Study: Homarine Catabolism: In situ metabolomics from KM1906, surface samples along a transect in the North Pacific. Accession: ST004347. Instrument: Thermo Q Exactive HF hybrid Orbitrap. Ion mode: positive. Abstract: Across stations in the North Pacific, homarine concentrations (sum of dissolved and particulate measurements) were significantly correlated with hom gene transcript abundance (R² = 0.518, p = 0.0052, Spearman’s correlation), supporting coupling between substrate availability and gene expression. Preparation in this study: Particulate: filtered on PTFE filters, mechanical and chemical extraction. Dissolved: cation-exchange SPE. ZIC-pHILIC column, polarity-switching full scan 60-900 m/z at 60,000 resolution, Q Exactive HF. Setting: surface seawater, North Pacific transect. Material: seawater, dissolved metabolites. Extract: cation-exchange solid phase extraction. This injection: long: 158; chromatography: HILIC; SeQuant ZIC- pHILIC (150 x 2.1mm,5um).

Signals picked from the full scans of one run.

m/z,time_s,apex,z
61.040,4,1.6e6,-
60.045,4,1.4e6,-
228.069,4,8.8e5,1
89.035,4,6.3e5,-
102.092,4,6.0e5,-
210.058,4,5.2e5,-
236.073,4,3.0e5,-
230.084,4,2.8e5,-
75.056,4,1.9e5,-
226.053,4,1.5e5,-
84.056,4,1.1e5,-
84.045,4,9.5e4,-
91.042,4,9.5e4,-
113.108,5,1.8e8,-
74.097,5,1.1e8,1
111.092,5,1.1e8,1
139.123,5,6.2e7,-
72.081,5,5.0e7,1
157.134,5,4.6e7,-
96.081,5,4.2e7,-
88.076,5,2.5e7,1
132.102,5,2.1e7,-
114.092,5,1.8e7,1
116.107,5,1.4e7,-
98.097,5,1.0e7,-
231.116,5,9.4e6,1
112.076,5,8.7e6,1
100.112,5,7.1e6,-
70.066,5,6.1e6,1
102.128,5,3.8e6,-
130.086,5,3.8e6,-
97.076,5,3.0e6,-
131.118,5,2.5e6,1
156.150,5,2.2e6,-
94.066,5,1.5e6,-
86.061,5,1.3e6,-
173.128,5,1.3e6,-
100.051,5,1.2e6,-
144.138,5,1.0e6,-
142.123,5,1.0e6,-
90.092,5,8.6e5,-
160.133,5,8.1e5,-
80.050,5,7.1e5,-
86.097,5,5.8e5,-
119.069,5,4.1e5,-
118.123,5,3.8e5,-
129.102,5,3.5e5,-
172.144,5,2.5e5,-
174.113,5,2.3e5,-
84.081,5,2.2e5,-
128.144,5,2.2e5,-
73.078,5,1.8e5,-
101.071,5,1.6e5,-
93.022,5,1.3e5,-
259.147,6,3.5e6,1
87.092,6,3.0e6,-
85.077,6,1.2e6,-
89.108,6,1.1e6,1
273.127,6,2.8e5,-
227.365,6,1.6e5,-
123.041,6,1.5e5,-
68.050,6,1.1e5,-
123.965,6,1.0e5,-
400.887,6,1.0e5,-
128.954,7,7.2e5,-
383.400,7,3.2e5,-
99.056,7,8.5e4,-
136.022,8,1.3e5,-
324.077,9,3.4e5,-
92.037,9,3.2e5,-
102.092,9,1.8e5,-
108.081,10,1.1e5,-
257.153,10,9.9e4,-
520.355,11,2.1e5,1
363.088,11,1.0e5,-
339.264,12,3.8e5,1
194.085,12,3.5e5,-
296.046,13,3.8e6,1
341.103,13,7.8e5,-
284.197,13,4.0e5,1
269.035,13,3.4e5,-
286.117,24,1.1e5,-
100.076,27,6.2e5,1
259.147,27,5.7e5,1
112.062,27,1.7e5,-
212.074,27,1.6e5,-
369.135,27,1.4e5,-
95.024,29,1.3e5,-
128.954,30,2.7e5,-
125.071,30,2.2e5,-
85.077,31,1.8e5,-
75.101,33,3.0e5,-
100.112,33,2.2e5,-
84.064,41,1.4e5,-
141.113,47,8.0e4,-
100.076,54,2.6e5,-
125.071,55,1.9e5,-
112.076,56,2.0e5,-
130.159,56,1.5e5,-
125.071,64,1.8e5,-
100.076,69,3.1e5,-
112.062,70,1.4e5,-
131.118,74,4.2e5,-
125.071,76,1.9e5,-
141.113,78,8.0e4,-
234.077,82,2.6e5,-
100.076,82,2.4e5,-
114.111,84,2.0e5,-
131.118,85,3.9e5,-
460.269,91,3.3e5,1
415.211,91,2.1e5,1
432.238,92,3.3e5,1
264.144,93,1.0e5,-
236.113,95,4.8e5,1
159.065,95,1.7e5,-
367.094,97,1.6e5,-
101.060,98,1.5e5,-
163.075,99,5.3e5,1
239.128,99,4.3e5,1
183.078,99,2.6e5,-
284.186,99,2.1e5,1
98.985,99,1.2e5,-
259.147,99,1.3e6,1
158.154,99,2.1e5,1
235.154,99,1.2e5,-
252.180,99,8.9e4,-
191.164,99,8.5e4,-
300.217,99,8.2e4,-
202.144,99,8.2e4,-
181.122,99,8.1e4,-
199.180,100,1.1e6,1
228.069,100,6.0e5,1
207.159,100,3.0e5,1
224.186,100,1.9e5,-
273.127,101,3.5e5,1
217.107,101,3.4e5,1
245.095,101,1.6e5,-
234.134,101,1.6e5,-
228.123,102,1.2e5,-
153.091,102,9.6e4,-
362.170,102,8.1e4,-
262.165,102,8.1e4,-
163.133,103,5.8e6,1
180.159,103,1.8e6,1
149.060,103,1.2e6,1
251.185,103,6.8e5,1
105.034,103,2.8e5,1
256.154,103,1.9e5,-
144.138,103,1.6e5,-
100.112,103,1.5e5,-
211.096,104,5.3e5,-
107.071,104,5.0e5,-
89.060,104,1.9e5,-
208.191,104,1.9e5,-
170.027,105,2.5e5,-
210.058,105,1.4e5,1
252.066,105,1.1e5,-
155.107,105,1.1e5,-
91.055,105,9.9e4,-
171.149,106,4.5e6,1
275.142,106,1.2e6,1
246.170,106,2.1e5,-
213.160,106,2.1e5,1
191.128,106,1.4e5,-
274.201,106,1.3e5,-
208.154,106,1.3e5,-
130.123,106,8.7e4,-
204.102,106,8.5e4,-
123.117,106,8.1e4,-
196.170,107,4.0e6,1
198.185,107,2.4e6,1
230.085,107,8.1e5,1
212.074,107,3.5e5,1
149.117,107,2.1e5,-
183.102,107,1.7e5,-
109.101,107,1.3e5,-
169.122,107,1.1e5,-
237.170,107,8.8e4,-
225.196,108,1.9e5,-
73.065,108,1.7e5,-
194.154,109,5.7e5,1
116.107,109,3.9e5,-
172.133,109,1.5e5,-
229.227,109,1.2e5,-
286.157,110,1.3e5,-
331.214,110,7.9e4,-
184.170,111,2.0e7,1
156.138,111,3.4e5,1
102.092,111,1.9e5,-
179.064,111,1.4e5,-
134.090,111,1.1e5,-
95.086,111,9.7e4,-
193.143,112,7.7e5,1
135.102,112,5.0e5,-
210.170,112,4.5e5,1
142.123,112,2.9e5,1
238.201,112,1.7e5,-
388.254,112,1.4e5,1
139.112,112,9.7e4,-
152.128,112,9.0e4,-
117.091,112,8.6e4,-
121.101,112,8.6e4,-
136.076,112,8.0e4,-
229.191,113,1.2e5,-
211.087,113,8.7e4,-
172.076,113,2.9e5,-
195.092,114,6.6e5,1
344.228,114,2.4e5,1
347.243,114,1.3e5,-
182.139,114,1.3e5,-
198.149,115,1.0e5,-
276.066,116,1.2e5,1
289.248,116,1.2e5,1
166.086,117,2.0e6,1
300.202,117,2.9e5,1
226.180,117,2.1e5,1
244.191,117,2.1e5,1
170.118,117,1.3e5,-
283.175,117,1.1e5,-
341.103,118,5.5e5,-
116.107,118,3.0e5,-
179.128,118,1.3e5,-
143.107,119,1.6e5,-
126.091,119,9.4e4,-
190.050,120,1.3e6,1
172.039,120,2.1e5,1
151.091,120,1.6e5,-
145.076,120,1.5e5,-
185.117,120,1.3e5,-
250.086,121,4.1e5,1
167.107,121,2.3e5,1
248.186,121,1.7e5,1
239.149,122,3.9e5,1
256.175,122,2.0e5,-
100.076,124,1.5e6,1
289.122,124,1.5e5,-
207.092,124,1.3e5,-
302.196,125,2.6e5,1
138.091,125,1.6e5,-
268.061,125,1.1e5,-
152.128,126,3.2e5,-
135.102,126,2.6e5,-
219.057,126,1.6e5,-
536.210,126,1.3e5,-
264.066,126,1.2e5,1
291.137,126,9.9e4,-
117.091,126,9.8e4,-
520.356,126,9.6e4,1
212.164,126,9.3e4,-
230.175,126,8.0e4,-
244.985,127,8.7e4,-
114.092,127,9.5e6,1
195.123,128,1.8e6,1
212.149,128,4.1e5,-
157.076,128,1.9e5,-
103.087,128,1.2e5,-
286.012,128,8.7e4,-
155.118,128,8.5e4,-
143.118,130,8.1e4,-
135.097,131,7.3e5,1
116.107,131,3.0e5,-
154.050,131,2.6e5,-
200.165,131,1.8e5,-
251.082,131,1.7e5,1
182.154,132,1.8e5,1
131.060,132,1.5e5,-
181.076,132,9.9e4,-
146.060,133,3.0e6,1
239.081,133,1.2e6,1
224.071,133,8.4e5,1
202.180,133,3.8e5,1
198.055,133,3.6e5,1
206.081,133,1.2e5,-
151.091,133,9.3e4,-
271.957,134,4.0e5,1
227.175,134,3.5e5,1
172.076,134,2.7e5,1
198.149,134,1.6e5,-
124.076,134,1.6e5,-
158.118,134,1.4e5,-
109.053,134,1.3e5,-
216.159,134,1.1e5,-
169.102,134,9.0e4,-
116.017,134,8.9e4,-
174.055,135,3.9e7,1
151.096,135,2.8e6,1
168.123,135,1.6e6,1
239.139,135,1.2e6,1
188.071,135,1.1e6,1
200.071,135,1.1e6,1
284.197,135,8.0e5,1
214.050,135,6.7e5,1
226.050,135,4.8e5,1
223.971,135,4.8e5,1
190.050,135,4.1e5,-
225.066,135,3.2e5,-
223.087,135,3.0e5,1
213.066,135,2.5e5,-
130.086,135,2.2e5,-
187.144,135,2.0e5,-
75.100,135,1.9e5,-
89.060,135,1.8e5,-
173.071,135,1.7e5,-
202.086,135,1.7e5,-
216.066,135,1.7e5,-
196.154,135,1.7e5,-
266.081,135,1.7e5,-
98.060,135,1.5e5,-
227.045,135,1.3e5,-
180.102,135,1.3e5,-
232.154,135,1.3e5,-
172.039,135,1.1e5,-
156.102,135,1.1e5,-
169.086,135,1.1e5,-
215.045,135,1.0e5,-
242.045,135,9.6e4,-
161.071,135,9.5e4,-
169.076,135,9.4e4,-
130.065,135,8.9e4,-
186.112,135,8.8e4,-
128.050,135,8.1e4,-
195.113,135,7.9e4,-
247.167,136,4.9e6,1
124.087,136,2.4e6,1
201.066,136,4.5e5,-
197.071,136,4.4e5,1
189.066,136,3.4e5,1
88.040,136,3.0e5,-
110.060,136,2.9e5,-
150.076,136,2.0e5,-
144.102,136,1.9e5,-
165.113,136,1.8e5,-
163.050,136,1.8e5,-
152.071,136,1.8e5,-
217.107,136,1.6e5,-
280.175,136,1.4e5,-
95.024,136,1.4e5,-
171.055,136,1.3e5,-
184.133,136,1.2e5,-
199.050,136,1.1e5,-
261.121,136,1.1e5,-
206.140,136,1.1e5,-
230.248,136,1.1e5,-
160.076,136,9.7e4,-
248.164,136,9.7e4,-
202.144,136,9.4e4,-
241.155,136,9.1e4,-
252.144,136,8.1e4,-
140.034,137,2.8e6,1
122.024,137,5.0e5,-
241.059,137,9.7e4,-
62.061,138,2.9e5,-
98.072,138,1.2e5,-
119.061,139,1.3e6,1
87.092,139,4.2e5,-
225.207,139,1.5e5,1
125.071,139,4.1e5,-
131.118,139,3.5e5,-
128.954,143,2.3e5,-
106.087,143,9.5e4,-
314.185,144,1.4e5,-
111.056,144,9.1e4,-
115.123,145,5.0e5,-
359.243,145,1.2e5,-
141.113,145,9.3e4,-
70.066,147,3.8e5,-
89.071,150,2.2e5,-
144.982,151,8.0e5,-
146.980,151,3.7e5,-
190.050,151,1.9e5,-
353.936,152,1.0e5,-
62.061,154,3.2e5,-
146.060,155,2.0e6,1
147.055,155,5.2e5,-
138.055,155,2.1e5,1
130.159,156,1.7e5,-
96.045,164,3.7e6,1
96.081,164,5.3e5,-
97.040,165,8.7e5,1
131.118,167,2.8e5,-
95.024,168,1.3e5,-
69.045,170,1.4e5,-
62.061,178,2.9e5,-
175.039,180,1.9e5,-
70.066,186,3.5e5,-
112.062,186,1.1e5,-
122.024,198,1.6e5,-
140.034,199,2.6e5,1
120.056,205,1.8e5,-
62.061,210,3.1e5,-
150.112,214,1.8e5,-
128.954,215,1.4e5,-
116.107,216,2.5e5,-
75.056,219,1.5e5,-
116.071,223,2.5e5,-
127.050,228,1.0e5,-
124.039,230,4.2e6,1
97.040,230,1.4e5,-
184.181,230,8.7e4,-
100.076,231,2.3e5,-
